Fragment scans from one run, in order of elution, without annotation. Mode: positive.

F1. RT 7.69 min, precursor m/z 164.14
72.9377 <21> 90.9481 <9> 113.9639 <79> 131.9743 <24> 164.1433 <100>

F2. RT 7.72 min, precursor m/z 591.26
81.0704 <3> 95.0859 <3> 459.2100 <4> 472.2238 <3> 473.2316 <4> 474.2415 <2> 475.2503 <2> 485.2342 <3> 487.2498 <10> 488.2560 <2> 490.2392 <2> 503.2460 <3> 515.2424 <3> 518.2289 <3> 531.2391 <75> 532.2434 <25> 533.2513 <4> 547.2684 <4> 563.2728 <2> 591.2602 <100>

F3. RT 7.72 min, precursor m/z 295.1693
57.0706 <88> 67.0549 <65> 69.0705 <89> 71.0861 <47> 81.0703 <77> 83.0859 <76> 93.0703 <71> 95.0859 <100> 107.0859 <47> 109.1016 <53> 133.1011 <50> 145.1006 <45> 183.1168 <47> 197.0965 <45> 197.1331 <47> 207.1167 <73> 210.1039 <54> 211.1111 <60> 225.1269 <75> 267.1744 <70> 277.1578 <50> 295.1703 <96>

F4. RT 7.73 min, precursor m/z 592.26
64.0749 <4> 64.0787 <4> 81.0703 <4> 95.0859 <4> 109.1016 <4> 459.2096 <7> 460.2191 <9> 461.2311 <9> 472.2260 <4> 473.2326 <8> 474.2386 <5> 487.2498 <15> 488.2533 <8> 503.2541 <4> 515.2426 <5> 518.2307 <5> 519.2313 <5> 531.2394 <100> 532.2432 <66> 533.2540 <90> 547.2701 <6> 592.2635 <73>

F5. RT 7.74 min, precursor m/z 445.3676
57.0706 <40> 69.0705 <58> 71.0862 <40> 81.0704 <71> 83.0860 <33> 85.1017 <30> 93.0703 <35> 95.0859 <93> 97.1015 <30> 107.0858 <57> 109.1015 <59> 121.1013 <34> 123.1170 <32> 133.1011 <25> 137.1320 <22> 145.1013 <24> 147.1167 <25> 173.0961 <46> 175.1116 <60> 191.1065 <100> 287.2003 <61> 409.3473 <33>

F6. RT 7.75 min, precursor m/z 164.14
72.9377 <22> 90.9481 <10> 113.9640 <83> 131.9743 <25> 140.9844 <3> 164.1434 <100>

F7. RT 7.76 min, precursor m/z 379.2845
57.0705 <5> 64.0747 <3> 81.0703 <5> 91.0546 <3> 93.0702 <21> 95.0495 <3> 95.0858 <7> 105.0701 <6> 107.0857 <42> 109.1013 <7> 119.0856 <4> 121.0648 <12> 123.0442 <3> 133.1011 <51> 135.1167 <20> 137.0597 <4> 137.0961 <3> 151.1118 <4> 161.0959 <49> 179.1064 <100> 180.1100 <7> 197.1169 <4>

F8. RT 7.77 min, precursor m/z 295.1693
64.0852 <39> 69.0704 <40> 95.0858 <41> 155.0855 <41> 169.1011 <45> 183.1166 <55> 185.1322 <40> 193.1011 <44> 197.0960 <47> 197.1322 <60> 207.1164 <75> 209.0959 <44> 211.1115 <72> 225.1268 <88> 237.1272 <45> 239.1790 <46> 247.1116 <38> 249.1631 <37> 262.1349 <39> 267.1739 <77> 277.1577 <52> 295.1691 <100>

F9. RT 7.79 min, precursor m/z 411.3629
57.0707 <8> 69.0705 <9> 71.0862 <7> 81.0705 <74> 83.0860 <5> 85.1017 <6> 93.0704 <8> 95.0860 <17> 97.1016 <5> 107.0495 <14> 107.0860 <9> 109.1015 <10> 121.1015 <6> 123.1171 <5> 133.1013 <5> 135.1170 <8> 145.1013 <6> 149.1327 <5> 157.1013 <13> 159.1169 <6> 163.1481 <6> 411.3626 <100>

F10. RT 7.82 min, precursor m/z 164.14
72.9376 <25> 90.9480 <9> 113.9638 <92> 131.9742 <26> 164.1432 <100>

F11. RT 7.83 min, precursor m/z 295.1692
57.0705 <37> 69.0704 <42> 81.0703 <42> 83.0859 <36> 95.0858 <37> 169.1010 <36> 171.1168 <35> 183.1166 <50> 197.0955 <37> 197.1320 <54> 207.1167 <63> 209.0958 <37> 210.1032 <42> 211.1114 <62> 225.1268 <68> 237.1273 <34> 239.1790 <39> 247.1112 <39> 262.1344 <37> 267.1737 <50> 277.1583 <58> 295.1693 <100>

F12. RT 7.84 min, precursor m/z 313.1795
57.0706 <100> 64.0223 <43> 69.0706 <56> 71.0862 <58> 81.0704 <74> 85.1019 <47> 90.0554 <57> 93.0702 <53> 95.0860 <89> 107.0859 <44> 109.1015 <57> 133.1013 <43> 145.1011 <49> 183.1170 <40> 197.0956 <45> 197.1329 <41> 207.1167 <42> 211.1116 <56> 225.1274 <68> 239.1795 <47> 267.1744 <76> 295.1702 <95>

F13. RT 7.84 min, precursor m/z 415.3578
67.0549 <20> 69.0705 <46> 81.0704 <89> 83.0861 <24> 93.0704 <56> 95.0860 <100> 99.0444 <30> 105.0703 <24> 107.0858 <62> 109.1015 <68> 111.1171 <28> 119.0858 <28> 121.1014 <67> 123.1171 <36> 133.1012 <32> 135.1169 <59> 147.1169 <34> 149.1325 <49> 159.1170 <19> 161.1325 <35> 163.1481 <30> 335.1667 <23>

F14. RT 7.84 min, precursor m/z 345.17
69.0705 <14> 81.0705 <8> 95.0859 <9> 107.0860 <9> 109.1015 <9> 121.1015 <7> 133.1013 <8> 211.0758 <11> 211.1109 <12> 213.0913 <13> 223.1478 <10> 225.0912 <26> 239.1067 <23> 251.1434 <10> 253.1590 <13> 255.1379 <32> 256.1453 <25> 268.1458 <68> 269.1533 <100> 270.1573 <13> 281.1537 <19> 297.1488 <19>

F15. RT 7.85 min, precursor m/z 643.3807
81.0704 <5> 89.0601 <3> 95.0859 <4> 107.0857 <3> 313.1413 <3> 385.1622 <21> 403.1727 <100> 404.1759 <13>

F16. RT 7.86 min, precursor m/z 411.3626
57.0706 <13> 69.0705 <20> 81.0705 <80> 85.0654 <18> 93.0704 <16> 95.0860 <100> 107.0859 <28> 109.1015 <49> 119.0857 <17> 121.1014 <29> 123.1171 <37> 133.1014 <18> 135.1170 <29> 137.1326 <93> 145.1014 <12> 147.1170 <18> 149.1326 <23> 159.1169 <14> 161.1327 <16> 163.1482 <14> 191.1795 <19> 411.3621 <18>

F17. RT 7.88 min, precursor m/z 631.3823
385.1622 <20> 403.1729 <100> 404.1762 <13>

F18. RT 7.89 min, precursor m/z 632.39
313.1410 <4> 385.1628 <21> 386.1661 <6> 403.1733 <100> 404.1766 <33> 405.1788 <3>

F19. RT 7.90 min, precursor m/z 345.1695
69.0340 <5> 69.0705 <8> 209.0959 <6> 211.0754 <11> 211.1112 <9> 213.0911 <16> 223.1484 <10> 225.0909 <25> 239.1066 <21> 241.1591 <6> 251.1427 <9> 253.1225 <6> 253.1583 <12> 254.1299 <6> 255.1377 <29> 256.1454 <22> 263.1439 <6> 268.1456 <61> 269.1531 <100> 270.1567 <10> 281.1533 <18> 297.1482 <16>

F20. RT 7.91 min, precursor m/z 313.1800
57.0706 <59> 69.0704 <48> 81.0703 <51> 83.0861 <48> 93.0705 <32> 95.0858 <81> 107.0860 <31> 109.1015 <39> 121.1013 <32> 145.1007 <43> 171.1164 <30> 183.1170 <38> 195.1168 <34> 197.0951 <37> 197.1328 <51> 207.1168 <49> 211.1115 <54> 225.1277 <78> 239.1797 <41> 267.1740 <100> 277.1577 <33> 295.1691 <88>

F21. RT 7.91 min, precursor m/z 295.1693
69.0705 <39> 83.0859 <35> 95.0860 <37> 155.0854 <37> 169.1010 <37> 183.1169 <50> 193.1010 <32> 197.0961 <43> 197.1324 <46> 207.1169 <63> 209.0961 <45> 210.1038 <33> 211.1115 <63> 225.1271 <69> 237.1273 <33> 239.1792 <34> 247.1116 <39> 249.1639 <31> 252.1509 <31> 267.1741 <57> 277.1583 <46> 295.1689 <100>

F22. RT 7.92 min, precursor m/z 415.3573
67.0547 <28> 69.0704 <46> 79.0546 <20> 81.0703 <95> 83.0859 <27> 93.0701 <60> 95.0858 <100> 97.1014 <19> 99.0442 <38> 105.0700 <23> 107.0856 <64> 109.1013 <72> 119.0855 <34> 121.1012 <73> 123.1168 <40> 133.1010 <35> 135.1166 <57> 147.1167 <32> 149.1322 <48> 159.1165 <23> 161.1320 <24> 163.1478 <27>

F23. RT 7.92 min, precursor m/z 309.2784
55.0549 <27> 57.0705 <79> 67.0547 <23> 69.0340 <13> 69.0704 <87> 71.0860 <53> 81.0703 <72> 83.0859 <66> 85.1015 <27> 95.0858 <100> 97.1014 <54> 107.0857 <19> 109.0649 <18> 109.1013 <97> 111.1169 <18> 121.1012 <15> 123.0805 <12> 123.1168 <67> 137.1322 <29> 211.1114 <12> 263.1425 <15> 281.1527 <13>

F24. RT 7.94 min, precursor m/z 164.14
72.9377 <20> 90.9482 <7> 113.9640 <74> 131.9743 <20> 164.1434 <100>

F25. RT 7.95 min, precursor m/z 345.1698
69.0705 <18> 81.0703 <15> 93.0704 <13> 95.0859 <14> 105.0702 <13> 107.0864 <13> 109.1014 <14> 121.1011 <14> 133.1014 <13> 211.1123 <14> 223.1492 <12> 225.0916 <28> 239.1070 <21> 241.1591 <35> 253.1596 <11> 255.1377 <28> 256.1458 <23> 268.1455 <61> 269.1536 <100> 270.1573 <12> 281.1534 <21> 297.1518 <13>

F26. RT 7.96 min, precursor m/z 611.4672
64.0774 <27> 67.0549 <60> 69.0704 <28> 79.0547 <35> 81.0703 <77> 83.0860 <26> 93.0701 <51> 95.0858 <74> 105.0701 <31> 107.0859 <43> 109.1014 <44> 119.0856 <40> 121.1012 <46> 131.0854 <28> 133.1011 <37> 135.1166 <24> 145.1012 <31> 147.1165 <32> 159.1166 <30> 161.1324 <26> 283.2628 <100> 333.2035 <35>

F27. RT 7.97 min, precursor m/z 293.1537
69.0340 <21> 69.0703 <16> 81.0703 <21> 95.0495 <22> 95.0857 <18> 151.1117 <26> 195.1167 <48> 207.1165 <23> 209.0962 <18> 223.1117 <38> 232.1246 <31> 235.1114 <35> 236.1190 <33> 237.1637 <15> 247.1479 <41> 250.1349 <25> 251.1423 <18> 260.1193 <24> 265.1584 <66> 275.1399 <40> 278.1306 <16> 293.1507 <100>

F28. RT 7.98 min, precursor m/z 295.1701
69.0706 <45> 81.0705 <38> 95.0861 <41> 145.1013 <36> 155.0860 <35> 169.1011 <44> 183.1171 <48> 185.1324 <45> 188.1200 <72> 193.1014 <37> 197.0965 <44> 197.1330 <54> 207.1172 <73> 209.0966 <41> 211.1120 <60> 225.1276 <84> 237.1272 <35> 247.1116 <34> 262.1359 <39> 267.1746 <77> 277.1589 <67> 295.1698 <100>

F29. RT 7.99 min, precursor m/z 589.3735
55.0548 <43> 67.0548 <55> 69.0341 <41> 69.0704 <92> 81.0703 <100> 83.0859 <53> 93.0702 <62> 95.0859 <100> 97.1015 <49> 105.0701 <56> 107.0858 <66> 109.1015 <62> 119.0856 <60> 121.1011 <71> 133.1011 <77> 145.1012 <51> 147.1167 <44> 159.1164 <44> 183.1166 <46> 195.1167 <42> 211.1118 <51> 251.1431 <40>

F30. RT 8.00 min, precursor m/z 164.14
72.9376 <13> 90.9480 <6> 107.0856 <2> 113.9638 <52> 131.9741 <16> 164.1432 <100>

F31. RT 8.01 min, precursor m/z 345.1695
81.0705 <16> 95.0858 <16> 107.0860 <21> 121.1013 <20> 135.1172 <22> 145.1016 <17> 163.1115 <16> 191.1063 <16> 199.1123 <17> 211.1116 <19> 223.1487 <19> 225.0904 <15> 239.1063 <18> 241.1588 <100> 242.1624 <14> 253.1598 <16> 255.1382 <21> 256.1453 <26> 259.1700 <18> 268.1462 <20> 269.1538 <73> 281.1527 <22>

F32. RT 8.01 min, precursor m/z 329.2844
69.0706 <41> 81.0705 <80> 93.0703 <39> 95.0860 <96> 97.1016 <21> 107.0859 <58> 109.0651 <38> 109.1015 <100> 119.0858 <43> 121.1015 <54> 123.1170 <50> 133.1014 <37> 135.1170 <43> 147.1170 <40> 149.1328 <41> 159.1170 <27> 161.1326 <37> 163.1484 <38> 175.1484 <23> 201.1640 <25> 311.2728 <35> 329.2845 <22>

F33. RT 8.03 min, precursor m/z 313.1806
57.0707 <90> 69.0706 <63> 71.0862 <52> 81.0705 <67> 90.0556 <61> 93.0705 <42> 95.0860 <91> 107.0861 <63> 109.1017 <67> 119.0859 <48> 121.1015 <55> 133.1015 <49> 159.1171 <49> 183.1170 <53> 197.0961 <42> 197.1327 <65> 207.1169 <50> 211.1125 <62> 225.1273 <82> 239.1788 <42> 267.1745 <99> 295.1700 <100>

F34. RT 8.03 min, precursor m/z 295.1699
57.0706 <32> 69.0706 <45> 81.0704 <34> 83.0860 <31> 181.1015 <30> 183.1170 <39> 185.1325 <36> 193.1016 <35> 197.0961 <32> 197.1326 <53> 207.1171 <53> 209.0960 <32> 210.1040 <31> 211.1118 <52> 225.1274 <66> 237.1269 <29> 239.1796 <31> 249.1634 <32> 262.1354 <28> 267.1745 <59> 277.1584 <52> 295.1698 <100>

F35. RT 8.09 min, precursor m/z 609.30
448.2201 <3> 460.2218 <5> 461.2295 <14> 462.2357 <16> 463.2403 <4> 474.2378 <4> 506.2202 <3> 547.2726 <8> 548.2739 <100> 549.2767 <40> 550.2795 <4> 576.2689 <4> 609.2975 <24>

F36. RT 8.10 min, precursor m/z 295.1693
69.0705 <28> 155.0853 <37> 169.1012 <36> 181.1009 <29> 183.1167 <42> 185.1324 <32> 193.1013 <32> 197.0961 <39> 197.1325 <49> 207.1166 <54> 209.0960 <39> 210.1035 <36> 211.1115 <48> 224.1187 <31> 225.1270 <70> 237.1273 <32> 239.1789 <32> 247.1117 <33> 262.1350 <32> 267.1742 <54> 277.1586 <51> 295.1690 <100>

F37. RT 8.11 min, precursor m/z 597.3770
231.1382 <7> 265.1587 <7> 323.1619 <10> 333.1449 <3> 351.1570 <61> 352.1597 <8> 369.1674 <100> 370.1710 <12>

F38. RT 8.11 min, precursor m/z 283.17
57.0706 <40> 69.0705 <77> 71.0862 <31> 81.0704 <31> 83.0861 <70> 95.0860 <56> 97.1016 <59> 193.1013 <68> 195.1168 <53> 207.1173 <29> 209.0963 <31> 221.1324 <66> 222.1400 <46> 223.1117 <41> 235.1122 <27> 235.1482 <32> 237.1279 <29> 237.1636 <98> 247.1483 <32> 250.1353 <36> 265.1587 <85> 283.1693 <100>

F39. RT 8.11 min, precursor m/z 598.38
223.1122 <3> 231.1382 <9> 265.1587 <9> 266.1618 <4> 311.1646 <4> 323.1613 <12> 324.1660 <4> 351.1569 <70> 352.1602 <22> 369.1674 <100> 370.1710 <36>

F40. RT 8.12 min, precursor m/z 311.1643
69.0340 <20> 69.0704 <13> 143.0853 <31> 145.1006 <19> 157.1012 <14> 163.1113 <12> 171.1167 <20> 195.1165 <35> 207.1166 <18> 209.0962 <22> 223.1116 <40> 235.1115 <38> 237.1634 <59> 247.1476 <19> 249.1271 <22> 250.1349 <60> 251.1409 <16> 265.1583 <100> 266.1619 <14> 283.1691 <16> 293.1536 <30> 311.1638 <31>

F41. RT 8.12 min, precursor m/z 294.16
165.0697 <27> 170.1088 <25> 180.0932 <43> 181.1002 <28> 193.1010 <31> 195.1167 <100> 196.1203 <29> 207.1166 <34> 209.0958 <44> 222.1394 <26> 223.1114 <84> 224.1154 <31> 235.1115 <79> 236.1163 <32> 237.1636 <24> 247.1479 <36> 249.1273 <24> 250.1346 <57> 251.1389 <21> 265.1584 <49> 266.1619 <21> 275.1425 <21>

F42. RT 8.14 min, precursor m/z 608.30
93.0703 <4> 95.0861 <3> 145.0284 <4> 177.0547 <14> 433.2402 <4> 447.2158 <5> 459.2152 <4> 460.2250 <16> 461.2324 <22> 462.2371 <11> 473.2354 <4> 474.2373 <4> 487.2510 <4> 492.2575 <4> 505.2179 <4> 519.2421 <4> 547.2713 <100> 548.2743 <98> 549.2778 <13> 575.2676 <4> 576.2684 <4> 608.2957 <51>

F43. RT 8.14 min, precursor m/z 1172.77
323.1615 <5> 351.1571 <40> 352.1605 <11> 369.1676 <100> 370.1708 <26> 597.3758 <3>

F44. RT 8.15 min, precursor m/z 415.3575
67.0550 <17> 69.0705 <49> 81.0704 <75> 83.0861 <19> 93.0704 <51> 95.0859 <100> 97.1017 <14> 105.0703 <23> 107.0858 <44> 109.1015 <76> 119.0859 <38> 121.1014 <72> 123.1170 <24> 133.1013 <38> 135.1170 <42> 147.1172 <25> 149.1325 <23> 159.1165 <15> 161.1326 <21> 163.1483 <17> 175.1485 <29> 189.1636 <20>

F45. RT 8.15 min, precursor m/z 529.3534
57.0707 <73> 69.0342 <81> 69.0706 <61> 81.0704 <84> 93.0704 <65> 95.0861 <100> 105.0702 <54> 107.0859 <60> 109.1014 <60> 119.0858 <67> 121.1016 <83> 133.1013 <65> 145.1012 <55> 147.0807 <53> 159.1168 <63> 171.1176 <56> 173.0959 <51> 199.1119 <72> 207.1171 <49> 223.1120 <66> 265.1588 <95> 283.1694 <98>

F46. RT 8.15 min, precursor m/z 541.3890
57.0705 <17> 69.0705 <18> 89.0600 <25> 93.0703 <18> 95.0859 <25> 183.1170 <18> 193.1008 <17> 195.1167 <17> 197.0962 <20> 197.1323 <28> 207.1174 <21> 209.0963 <21> 211.1118 <42> 225.1271 <53> 239.1793 <34> 249.1637 <19> 252.1505 <16> 253.1222 <17> 262.1346 <16> 267.1739 <69> 277.1588 <40> 295.1690 <100>

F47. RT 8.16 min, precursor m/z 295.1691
155.0852 <24> 181.1009 <27> 183.1166 <37> 193.1007 <26> 197.0957 <36> 197.1322 <44> 207.1165 <55> 209.0960 <36> 210.1034 <31> 211.1114 <53> 223.1112 <24> 224.1190 <26> 225.0922 <25> 225.1270 <73> 237.1269 <27> 239.1792 <33> 247.1116 <30> 249.1633 <25> 262.1348 <31> 267.1739 <54> 277.1584 <37> 295.1689 <100>

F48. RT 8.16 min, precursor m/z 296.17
155.0853 <51> 169.1010 <57> 181.1010 <45> 183.1166 <69> 185.1325 <42> 193.1009 <50> 197.0958 <70> 197.1322 <80> 207.1167 <82> 209.0960 <57> 210.1032 <63> 211.1112 <86> 224.1187 <40> 225.1268 <100> 237.1271 <41> 247.1116 <43> 249.1634 <43> 252.1506 <40> 262.1344 <44> 267.1740 <71> 277.1583 <51> 296.1724 <56>

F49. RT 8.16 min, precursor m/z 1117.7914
181.1010 <6> 183.1167 <9> 185.1322 <8> 197.0959 <10> 197.1323 <12> 207.1166 <13> 209.0960 <8> 211.1115 <18> 225.0929 <7> 225.1271 <31> 237.1633 <7> 239.1066 <10> 239.1790 <20> 249.1635 <11> 253.1220 <10> 253.1582 <10> 262.1350 <9> 265.1585 <10> 267.1740 <45> 277.1584 <25> 295.1690 <100> 296.1724 <9>

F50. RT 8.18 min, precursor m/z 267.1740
145.1011 <10> 155.0853 <11> 169.1010 <13> 173.0961 <8> 181.1010 <11> 183.1166 <19> 195.1167 <9> 197.0960 <14> 197.1323 <24> 207.1166 <23> 209.0960 <9> 209.1320 <9> 210.1035 <10> 211.1114 <21> 212.1187 <8> 224.1192 <12> 225.1271 <37> 225.1616 <8> 239.1790 <21> 249.1633 <14> 252.1504 <12> 267.1740 <100>

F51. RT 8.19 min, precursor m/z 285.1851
57.0706 <30> 88.0763 <29> 109.1014 <22> 145.1015 <23> 159.1169 <24> 169.1006 <27> 173.0961 <22> 183.1168 <37> 197.0962 <30> 197.1329 <34> 199.1119 <35> 211.1118 <40> 211.1478 <22> 225.1273 <35> 227.1791 <22> 233.8999 <24> 239.1432 <43> 239.1796 <51> 254.1665 <70> 255.1739 <28> 267.1744 <100> 285.1855 <57>

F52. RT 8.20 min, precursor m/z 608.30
433.2405 <3> 460.2242 <12> 461.2321 <20> 462.2366 <10> 547.2705 <100> 548.2737 <90> 549.2769 <12> 608.2949 <21>

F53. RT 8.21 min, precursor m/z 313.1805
57.0705 <30> 69.0705 <33> 81.0703 <36> 95.0858 <42> 107.0859 <29> 121.1015 <36> 133.1011 <31> 181.1006 <25> 183.1166 <38> 197.0962 <30> 197.1323 <47> 207.1165 <43> 210.1041 <28> 211.1112 <48> 225.1272 <61> 237.1636 <28> 239.1796 <50> 249.1642 <28> 256.2632 <35> 267.1741 <78> 277.1585 <32> 295.1692 <100>

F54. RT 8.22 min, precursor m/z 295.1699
69.0706 <36> 155.0852 <36> 169.1010 <38> 181.1010 <34> 183.1165 <48> 185.1322 <34> 193.1010 <38> 197.0960 <44> 197.1323 <57> 207.1166 <69> 209.0965 <45> 210.1039 <40> 211.1116 <76> 224.1192 <32> 225.1270 <86> 239.1789 <35> 247.1110 <34> 249.1632 <39> 262.1350 <38> 267.1739 <67> 277.1588 <59> 295.1693 <100>

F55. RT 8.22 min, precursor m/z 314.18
57.0706 <45> 69.0705 <49> 81.0703 <53> 90.0553 <52> 95.0859 <85> 105.0701 <36> 107.0858 <50> 109.1014 <57> 119.0856 <49> 121.1013 <56> 133.1012 <43> 159.1166 <39> 161.1323 <35> 183.1165 <51> 197.0959 <41> 197.1329 <42> 207.1167 <43> 211.1115 <59> 225.1267 <84> 239.1795 <51> 267.1741 <87> 295.1690 <100>

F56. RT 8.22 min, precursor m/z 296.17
57.0706 <52> 69.0341 <43> 69.0705 <66> 83.0859 <46> 105.0701 <45> 155.0853 <50> 169.1012 <45> 183.1171 <62> 185.1326 <48> 193.1012 <44> 197.0960 <57> 197.1324 <64> 207.1169 <72> 209.0960 <55> 210.1034 <56> 211.1113 <95> 223.1118 <45> 225.1271 <100> 237.1272 <44> 267.1750 <61> 277.1589 <72> 296.1725 <57>

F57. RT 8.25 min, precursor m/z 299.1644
67.0548 <19> 109.1015 <27> 145.0648 <40> 159.0808 <32> 169.1014 <19> 171.0804 <21> 175.0753 <60> 183.0811 <17> 183.1168 <28> 185.0962 <40> 189.0549 <29> 197.0966 <30> 197.1326 <18> 199.1120 <29> 211.1119 <100> 212.1166 <17> 213.1271 <37> 225.1274 <82> 226.1330 <22> 257.1539 <23> 281.1537 <20> 299.1647 <89>

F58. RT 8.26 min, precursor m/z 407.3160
57.0706 <6> 69.0705 <7> 71.0861 <5> 81.0705 <9> 93.0703 <20> 95.0860 <11> 105.0702 <6> 107.0859 <43> 109.1015 <11> 119.0858 <7> 121.0650 <13> 121.1015 <6> 123.0444 <6> 123.1169 <5> 133.1013 <55> 135.1169 <22> 147.1169 <5> 151.1116 <5> 161.0962 <49> 179.1067 <100> 180.1100 <8> 197.1172 <5>

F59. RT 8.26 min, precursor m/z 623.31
460.2213 <6> 461.2292 <13> 462.2359 <17> 463.2397 <4> 474.2381 <5> 488.2534 <3> 506.2225 <3> 534.2553 <13> 535.2583 <4> 561.2885 <7> 562.2898 <100> 563.2927 <38> 576.2679 <3> 594.2769 <10> 595.2802 <4> 623.3130 <17>

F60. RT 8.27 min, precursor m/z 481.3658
57.0707 <25> 69.0705 <31> 81.0704 <70> 89.0602 <100> 93.0706 <27> 95.0860 <72> 107.0859 <51> 109.1014 <44> 119.0857 <30> 121.1015 <40> 123.1166 <23> 125.0964 <53> 133.0862 <36> 133.1013 <22> 135.1173 <23> 147.1170 <25> 149.1327 <22> 159.1172 <20> 161.1327 <21> 173.1326 <22> 381.2764 <36> 481.3662 <68>

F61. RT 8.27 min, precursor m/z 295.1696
57.0706 <39> 69.0705 <43> 81.0702 <41> 95.0858 <38> 107.0858 <37> 133.1008 <51> 183.1167 <45> 185.1325 <36> 193.1011 <35> 197.0952 <36> 197.1322 <45> 207.1165 <66> 209.0967 <36> 210.1034 <33> 211.1117 <56> 225.1268 <54> 247.1109 <33> 249.1631 <35> 262.1358 <38> 267.1744 <59> 277.1581 <82> 295.1699 <100>

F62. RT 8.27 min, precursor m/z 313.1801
57.0706 <86> 69.0705 <68> 71.0861 <49> 81.0703 <82> 83.0861 <59> 90.0553 <67> 95.0859 <100> 105.0702 <46> 107.0859 <58> 109.1012 <54> 119.0857 <55> 121.1013 <68> 145.1011 <68> 147.1170 <48> 159.1167 <61> 211.1110 <54> 225.1271 <87> 231.2108 <49> 239.1793 <53> 256.2636 <82> 267.1746 <79> 295.1691 <84>

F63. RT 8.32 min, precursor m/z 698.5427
89.0601 <16> 133.0859 <5> 311.2942 <100> 312.2976 <12>

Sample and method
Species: Euphorbiaceae
Acquired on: Q-Exactive Plus
Preparation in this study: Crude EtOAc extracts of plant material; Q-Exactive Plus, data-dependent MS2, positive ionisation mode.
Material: plant crude extract
Extract: ethyl acetate
Method: Q-Exactive Plus, ddMS2, positive mode
Setting: New Caledonia
Project: New Caledonian Euphorbiaceae part1
